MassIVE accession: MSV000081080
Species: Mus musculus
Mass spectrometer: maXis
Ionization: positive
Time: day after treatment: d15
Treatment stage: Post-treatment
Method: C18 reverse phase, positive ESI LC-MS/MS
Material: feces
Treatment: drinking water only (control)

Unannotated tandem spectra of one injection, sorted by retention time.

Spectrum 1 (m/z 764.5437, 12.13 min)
380.2521   3.19
409.2740   2.01
438.2997   3.99
447.3035   1.99
467.3187   3.38
554.8721   1.93
563.3879   2.18
612.4292   2.40
679.4768   3.96
764.5452   100.00

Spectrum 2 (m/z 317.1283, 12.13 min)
80.0898   12.94
106.0637   15.36
120.9931   15.58
133.9348   12.72
177.1515   18.20
196.1270   12.50
209.1285   13.82
212.1059   12.72
213.1065   12.94
317.1268   100.00

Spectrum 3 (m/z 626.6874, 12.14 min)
158.9640   44.95
316.2113   32.35
380.2508   32.35
580.4028   35.71
593.3869   30.66
605.1102   30.66
623.3867   71.42
624.0674   31.94
624.3918   55.47
626.6818   100.00

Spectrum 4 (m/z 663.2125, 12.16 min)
158.9667   49.10
193.0169   17.37
255.0614   20.96
395.2750   15.97
453.3060   13.98
465.3163   18.76
496.3415   15.17
634.4337   15.77
659.9615   14.37
663.2151   100.00

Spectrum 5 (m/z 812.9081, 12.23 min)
583.4006   21.61
764.2051   64.61
764.5455   91.31
764.7163   18.46
764.8737   67.38
765.2130   48.73
765.3077   20.82
765.5436   35.17
765.8837   20.43
812.9043   100.00

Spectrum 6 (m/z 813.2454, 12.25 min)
235.0256   6.19
424.2923   6.99
467.3101   9.23
512.8504   7.23
513.0485   7.47
764.2015   23.85
764.5433   26.42
764.8738   30.52
765.2134   13.49
813.2458   100.00

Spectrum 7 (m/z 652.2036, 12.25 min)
400.2811   18.08
406.9469   14.04
475.3313   15.38
555.8882   14.04
569.4123   12.70
611.4266   15.20
648.4454   15.38
648.7036   14.43
648.7897   13.07
652.2072   100.00

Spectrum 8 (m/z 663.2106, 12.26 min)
380.2510   7.80
380.7480   7.49
430.9553   7.02
489.3231   7.10
526.3630   9.99
547.3845   8.58
651.4443   6.71
659.9609   7.80
661.4582   7.10
663.2095   100.00

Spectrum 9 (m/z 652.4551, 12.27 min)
122.8677   31.41
166.1281   33.33
266.1788   31.41
317.2054   32.37
387.9238   31.88
409.2713   31.88
548.3523   32.37
604.9195   34.30
636.1556   31.88
652.4533   100.00

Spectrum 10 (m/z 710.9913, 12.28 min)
358.2510   22.07
402.2594   30.17
606.3873   24.87
627.4360   30.17
628.7663   22.35
637.6508   21.51
674.2086   42.75
674.7369   23.74
707.4781   24.30
710.9878   100.00

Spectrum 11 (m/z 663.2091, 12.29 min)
186.1316   9.21
344.2281   11.78
389.2497   8.02
410.2606   9.51
453.3015   17.14
467.2934   12.28
526.3591   10.10
635.4312   11.09
642.7703   8.91
663.2073   100.00

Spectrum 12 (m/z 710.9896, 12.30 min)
373.2443   23.21
446.2989   19.01
473.1692   20.25
496.8557   22.96
504.3410   19.01
512.3533   21.97
532.0598   19.51
673.9500   38.01
696.4780   19.75
710.9902   100.00

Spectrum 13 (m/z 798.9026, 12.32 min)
232.1326   16.26
233.1787   14.94
373.2363   17.79
431.2870   16.70
467.8098   15.16
490.8324   15.81
518.8724   16.48
540.8781   15.38
699.7239   15.38
798.9009   100.00

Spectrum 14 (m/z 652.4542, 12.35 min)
317.7155   11.34
342.2279   18.71
438.3035   14.73
525.8634   14.44
533.3453   12.38
546.3802   12.96
598.9203   12.23
605.4476   12.82
649.2592   14.58
652.4543   100.00

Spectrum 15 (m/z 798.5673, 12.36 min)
219.1145   11.95
315.7024   17.40
431.2935   12.73
554.3864   16.93
599.4118   12.27
603.4242   11.95
663.4587   16.30
767.9050   11.95
793.3600   12.11
798.5721   100.00

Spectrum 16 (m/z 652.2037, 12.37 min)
136.0875   15.05
175.0435   15.50
342.7280   13.42
438.8111   13.42
447.2965   11.92
467.3080   14.76
523.0376   11.48
612.9447   12.97
613.4075   12.82
652.2046   100.00

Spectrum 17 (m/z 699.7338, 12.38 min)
163.0065   12.08
294.9456   14.67
329.2479   12.66
453.7930   15.83
475.3103   13.10
662.5676   13.38
662.8848   12.08
663.9572   12.51
689.8721   11.36
699.7373   100.00

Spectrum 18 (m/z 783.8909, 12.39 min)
233.1795   7.61
351.2414   12.72
374.2402   7.89
467.3157   7.80
496.3330   10.50
563.3877   7.80
764.1190   7.71
764.5427   10.59
777.7434   10.77
783.8884   100.00

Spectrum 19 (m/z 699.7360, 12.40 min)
80.0613   15.11
158.9676   19.76
410.2664   16.66
432.2852   21.51
461.3014   15.50
663.7098   18.02
680.7238   25.39
685.2136   15.11
696.2368   16.86
699.7368   100.00

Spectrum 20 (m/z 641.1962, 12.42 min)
115.0841   16.98
233.0875   16.14
245.1463   15.92
298.7823   15.50
373.2490   15.50
409.2710   15.92
417.2710   31.01
437.2092   17.41
637.6201   18.69
641.1935   100.00

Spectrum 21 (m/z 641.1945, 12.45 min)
196.0295   14.06
327.2290   14.86
371.2466   13.07
409.2873   14.45
431.2889   16.24
438.8029   13.87
449.9712   18.21
508.0432   13.27
603.7659   17.63
641.1962   100.00

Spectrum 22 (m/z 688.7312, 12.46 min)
436.2853   11.59
446.2762   11.29
459.9657   13.67
463.3530   11.89
468.3044   11.74
552.0406   12.63
583.8898   11.15
667.7977   13.22
685.9931   12.18
688.7256   100.00

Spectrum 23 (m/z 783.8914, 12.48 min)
117.0967   3.48
157.1215   4.72
438.2969   4.06
438.8074   3.34
447.3056   3.59
467.3198   5.42
632.4381   3.56
764.8726   3.20
779.6232   3.37
783.8913   100.00

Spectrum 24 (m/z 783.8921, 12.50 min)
186.1342   4.58
371.2427   5.58
380.2559   5.10
438.2993   6.07
467.3173   6.55
467.8242   4.35
496.3466   5.99
505.3459   6.85
747.5034   4.95
783.8891   100.00

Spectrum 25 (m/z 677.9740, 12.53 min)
158.9705   61.71
214.0178   66.08
223.1463   61.71
317.2154   61.71
374.2398   83.45
403.2582   67.83
473.1657   100.00
637.5039   64.34
663.4710   81.76
671.4645   63.46

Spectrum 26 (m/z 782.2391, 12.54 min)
115.0797   93.41
157.1047   75.29
247.8321   79.10
438.2982   94.48
467.3238   87.35
496.3406   91.21
496.8415   69.78
525.3599   84.08
554.3746   97.80
554.8792   100.00

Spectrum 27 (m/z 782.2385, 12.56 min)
175.1346   90.43
380.2555   93.60
389.2552   81.93
409.2716   100.00
438.2930   87.74
467.3146   65.43
670.4696   72.85
679.4688   84.03
779.5583   73.39
779.8780   68.07

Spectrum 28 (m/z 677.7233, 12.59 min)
205.0120   10.60
373.2459   27.66
417.7771   12.32
473.1650   13.46
511.3513   14.18
512.3723   11.03
540.3532   12.46
583.4102   13.76
605.9077   11.46
677.7182   100.00

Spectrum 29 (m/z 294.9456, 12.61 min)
98.9854   10.69
115.9673   100.00
117.9616   51.66
119.9542   14.53
135.9752   15.34
141.0746   9.86
158.9663   17.53
187.9700   9.59
211.9494   11.51
229.9637   18.23

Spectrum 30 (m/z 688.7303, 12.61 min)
344.2177   11.49
345.2062   9.96
397.9294   11.49
435.2750   10.86
484.9926   10.99
520.3458   10.99
549.3681   12.01
554.8842   17.49
678.4647   15.83
688.7264   100.00

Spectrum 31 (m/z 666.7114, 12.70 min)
224.1452   10.84
294.9457   14.20
431.7843   11.60
467.3232   17.10
468.8415   10.99
482.3323   10.84
488.3725   13.28
505.3528   10.84
525.3461   12.06
666.7120   100.00

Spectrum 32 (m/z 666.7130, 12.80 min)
179.1303   7.64
402.2771   6.11
434.9082   6.43
525.8679   10.29
584.4116   6.27
621.4294   7.96
644.4233   6.35
656.4546   6.59
663.4639   7.40
666.7137   100.00

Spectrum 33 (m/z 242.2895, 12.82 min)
63.0939   11.40
100.1151   12.48
128.1450   10.67
142.1622   89.31
184.2103   29.83
185.1560   16.99
186.2246   25.49
197.0900   12.66
231.8804   10.85
242.2902   100.00

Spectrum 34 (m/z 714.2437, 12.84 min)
186.1311   17.25
331.1847   17.25
337.2139   16.82
380.7395   17.69
464.7045   17.46
663.4612   17.25
678.2387   18.77
711.4388   54.15
712.4446   34.72
714.2476   100.00

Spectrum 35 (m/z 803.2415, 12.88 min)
158.1045   7.70
372.9065   7.18
438.2913   10.99
467.3263   11.80
467.8168   7.70
505.3515   8.62
525.3651   13.04
783.9010   7.50
785.5275   7.29
803.2355   100.00

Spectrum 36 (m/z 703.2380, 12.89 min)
158.9665   22.62
366.2451   17.42
406.2036   17.87
433.2935   19.46
450.3131   18.10
499.0179   16.28
574.3923   16.06
596.8533   16.06
667.4627   16.06
703.2347   100.00

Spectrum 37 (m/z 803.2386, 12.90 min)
158.9666   8.94
351.2334   5.98
400.2701   5.69
409.7781   5.98
438.2838   8.44
525.3698   6.41
583.4049   7.14
703.5034   5.98
783.5671   6.71
803.2371   100.00

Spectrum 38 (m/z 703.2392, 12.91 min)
90.9775   13.88
158.9656   18.80
405.9311   12.83
409.2744   13.54
422.2944   15.64
562.3964   14.23
666.4664   23.38
699.9876   14.06
701.1620   13.35
703.2397   100.00

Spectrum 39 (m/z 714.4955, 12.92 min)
157.1261   19.24
224.1333   18.06
373.2340   18.77
446.3006   18.06
468.3336   18.77
554.8831   19.71
670.5064   17.81
693.3321   18.77
711.1645   22.57
714.4988   100.00

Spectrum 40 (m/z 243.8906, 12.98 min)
86.1053   13.16
98.9676   12.99
100.1158   22.42
115.9710   10.96
142.1618   100.00
143.1696   19.40
147.0828   13.49
184.2093   17.54
186.2244   52.29
242.2887   33.72

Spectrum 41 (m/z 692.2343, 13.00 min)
221.0108   23.06
453.7918   19.53
494.0179   17.18
516.3716   28.25
518.3584   18.35
636.3264   19.53
636.4017   19.30
671.5154   17.65
688.7143   18.59
692.2303   100.00

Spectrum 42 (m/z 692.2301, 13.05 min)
117.0918   9.64
221.0111   9.25
224.8092   10.03
438.7881   9.25
447.3004   18.36
455.2992   11.85
527.7573   10.03
656.7148   10.28
678.4932   9.11
692.2277   100.00

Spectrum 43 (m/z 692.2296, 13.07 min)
217.1843   13.84
395.2503   11.72
436.2852   12.54
467.3478   14.16
467.8293   17.09
571.0556   11.89
583.4042   16.28
591.4099   14.16
641.9524   14.01
692.2307   100.00

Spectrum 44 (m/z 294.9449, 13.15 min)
90.9793   21.98
115.9663   100.00
116.9713   15.60
117.9622   43.63
119.9581   31.88
133.9734   13.09
135.9734   19.46
158.9663   14.26
229.9572   28.20
247.9693   18.12

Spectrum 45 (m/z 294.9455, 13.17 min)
98.9654   12.82
115.9669   100.00
117.9626   81.15
118.9617   11.08
119.9592   10.60
122.0931   11.24
133.9793   12.50
145.0235   13.29
158.9657   22.79
211.9480   15.19

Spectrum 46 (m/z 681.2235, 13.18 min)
158.9731   16.32
321.0403   16.14
357.2388   15.59
375.2597   14.28
430.9834   14.84
477.3209   17.81
583.4038   16.32
666.4688   15.59
678.3697   20.03
681.2217   100.00

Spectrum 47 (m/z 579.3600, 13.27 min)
192.0741   12.33
309.1022   11.46
327.2310   37.50
328.2374   10.94
343.2531   11.80
373.2442   13.20
376.4457   11.63
443.1566   14.40
498.3019   13.54
579.3627   100.00

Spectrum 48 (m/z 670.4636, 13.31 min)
158.9673   27.09
162.9990   31.17
206.1427   21.14
307.1760   18.16
342.2227   20.06
351.2326   21.96
402.2576   20.87
667.4163   45.54
668.4153   44.98
670.4650   100.00

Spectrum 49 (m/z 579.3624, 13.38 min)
90.9792   14.48
104.0460   14.04
140.0486   13.82
160.9867   16.22
216.0578   13.82
327.2328   19.52
373.0898   17.32
373.2359   18.42
411.2223   14.70
579.3624   100.00

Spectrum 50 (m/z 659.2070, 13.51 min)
117.0985   12.29
387.2547   12.84
395.1402   12.48
519.3548   11.19
525.3660   12.84
570.3717   11.56
576.3983   12.29
656.7798   11.38
657.4443   11.38
659.2083   100.00

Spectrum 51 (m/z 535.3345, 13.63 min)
163.0004   11.90
195.0787   14.39
196.1798   12.61
271.1283   14.39
294.0899   12.96
304.9722   11.90
355.2599   17.59
463.2546   11.90
533.2672   17.94
535.3362   100.00

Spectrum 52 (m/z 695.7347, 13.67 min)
116.9964   11.84
221.0081   12.60
341.2060   12.41
367.2431   12.78
377.2344   12.22
381.2474   12.60
475.3169   15.60
604.3862   14.48
693.6002   12.22
695.7347   100.00

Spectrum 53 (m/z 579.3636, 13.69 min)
124.8475   13.70
147.0172   13.70
199.0717   11.25
343.2368   15.20
373.2348   12.01
391.0652   12.95
441.2454   12.76
444.1650   12.76
577.4537   12.76
579.3597   100.00

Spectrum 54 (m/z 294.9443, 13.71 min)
90.9791   12.39
115.9667   96.88
115.9896   13.44
116.9691   22.51
117.9634   100.00
119.9552   25.49
133.9808   22.34
148.9637   20.24
158.9664   23.03
231.9578   20.07

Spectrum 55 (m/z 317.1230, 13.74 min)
100.1143   12.55
110.9864   15.36
123.0465   10.86
133.9310   26.59
135.9208   13.11
136.0738   11.43
149.1416   11.61
151.9429   17.98
224.1003   11.80
317.1240   100.00

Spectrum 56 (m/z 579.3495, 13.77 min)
174.9988   11.21
176.9936   12.61
199.0084   11.04
204.0572   11.73
210.0528   11.38
238.9148   12.08
315.1542   11.73
327.2256   16.99
373.2285   13.49
579.3492   100.00

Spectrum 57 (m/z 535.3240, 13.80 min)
90.9803   12.45
235.0197   12.27
239.1428   12.82
271.1745   11.90
274.9094   11.90
301.2162   13.37
367.1396   12.08
470.2101   16.48
533.3273   16.66
535.3257   100.00

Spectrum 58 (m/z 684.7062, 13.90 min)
165.1079   15.62
343.2214   22.91
351.7204   15.42
391.9095   16.87
493.9910   14.38
518.3334   15.83
547.3529   14.79
661.1079   14.59
681.7015   16.04
684.7070   100.00

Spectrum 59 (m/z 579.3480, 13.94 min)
141.0542   11.13
163.0048   11.30
265.3064   11.30
327.2281   18.79
328.2404   11.48
373.2300   21.04
453.2080   11.48
460.3928   12.18
577.3704   11.48
579.3512   100.00
